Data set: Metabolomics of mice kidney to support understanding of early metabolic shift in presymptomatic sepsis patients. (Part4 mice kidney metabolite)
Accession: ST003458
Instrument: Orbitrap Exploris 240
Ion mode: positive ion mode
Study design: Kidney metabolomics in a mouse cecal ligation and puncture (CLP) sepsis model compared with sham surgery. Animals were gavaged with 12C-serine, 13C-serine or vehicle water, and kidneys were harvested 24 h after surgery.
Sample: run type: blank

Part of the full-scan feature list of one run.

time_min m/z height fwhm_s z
6.65 262.165 2.7e5 3 -
6.65 212.118 1.4e5 3 -
6.65 129.052 6.6e4 38 -
6.65 284.147 5.6e4 4 -
6.65 133.962 3.4e4 76 -
6.65 122.096 3.2e4 12 -
6.65 205.047 2.6e4 24 -
6.66 160.133 1.6e5 4 -
6.66 350.254 1.3e5 4 -
6.66 201.196 1.1e5 3 -
6.66 142.123 1.1e5 4 -
6.66 869.116 6.4e4 3 -
6.66 152.071 4.7e4 77 -
6.67 534.312 2.6e5 3 -
6.67 198.160 2.6e5 4 -
6.67 199.126 2.2e5 19 -
6.67 244.154 6.8e4 6 -
6.67 182.115 6.2e4 3 -
6.67 754.406 5.5e4 3 -
6.67 189.112 4.7e4 8 -
6.67 203.053 3.4e4 50 -
6.67 162.055 3.0e4 4 -
6.67 386.239 3.0e4 3 -
6.67 200.164 2.8e4 10 -
6.67 215.070 2.7e4 12 -
6.67 103.039 2.5e4 6 -
6.68 416.249 2.4e5 3 -
6.68 253.116 1.9e5 4 -
6.68 186.112 1.3e5 4 -
6.68 213.160 8.8e4 31 -
6.68 231.134 4.8e4 5 -
6.68 198.185 4.7e4 81 -
6.68 285.094 3.5e4 10 -
6.70 248.186 7.7e4 3 -
6.70 181.116 3.3e4 21 -
6.71 267.180 3.3e5 5 1
6.71 165.091 1.7e5 8 -
6.71 804.664 1.1e5 3 -
6.71 506.317 1.1e5 3 -
6.71 148.039 8.7e4 6 -
6.71 804.415 7.8e4 3 -
6.71 314.174 7.1e4 3 -
6.71 170.021 4.1e4 3 -
6.71 152.969 3.9e4 64 -
6.71 284.207 3.9e4 4 -
6.71 280.139 3.6e4 15 -
6.71 386.780 2.9e4 65 -
6.71 256.154 2.8e4 3 -
6.71 184.104 2.4e4 7 -
6.72 73.065 2.1e5 7 -
6.72 723.805 1.9e5 3 -
6.72 723.404 1.1e5 3 -
6.72 356.192 9.8e4 3 -
6.72 904.253 7.2e4 3 2
6.72 149.117 6.8e4 3 -
6.72 207.099 6.2e4 6 -
6.72 253.068 5.2e4 24 -
6.72 85.028 4.0e4 24 -
6.72 364.834 3.3e4 13 -
6.72 376.820 3.0e4 72 -
6.72 230.139 2.7e4 8 -
6.72 118.943 2.4e4 3 -
6.73 186.149 4.6e5 3 -
6.73 578.339 2.1e5 3 -
6.73 723.604 2.0e5 3 -
6.73 724.005 1.1e5 3 -
6.73 129.091 9.8e4 5 -
6.73 331.079 6.3e4 5 -
6.73 102.055 5.1e4 91 -
6.73 231.086 3.3e4 3 -
6.74 306.191 3.6e5 3 -
6.74 194.025 1.2e5 4 -
6.74 227.022 9.0e4 5 -
6.74 248.113 5.3e4 24 -
6.74 166.086 4.4e4 80 -
6.74 241.216 3.2e4 75 -
6.74 163.075 2.8e4 13 -
6.74 288.181 2.6e4 4 -
6.74 156.138 2.5e4 10 -
6.74 127.087 2.2e4 10 -
6.75 206.154 4.4e5 3 1
6.75 310.150 3.2e5 6 1
6.75 123.117 3.1e5 3 -
6.75 209.115 3.0e5 3 -
6.75 460.276 2.1e5 3 -
6.75 143.107 1.9e5 25 -
6.75 169.133 4.7e4 3 -
6.75 243.195 3.5e4 79 -
6.75 224.123 3.3e4 12 -
6.75 213.149 2.7e4 5 -
6.75 265.889 2.6e4 4 -
6.76 293.123 1.9e5 5 -
6.76 485.811 1.1e5 3 -
6.76 550.345 8.9e4 3 -
6.76 175.133 4.2e4 4 -
6.76 70.048 3.4e4 78 -
6.76 272.186 3.2e4 10 -
6.76 160.097 2.5e4 8 -
6.76 178.123 2.3e4 3 -
6.78 233.102 3.8e5 5 1
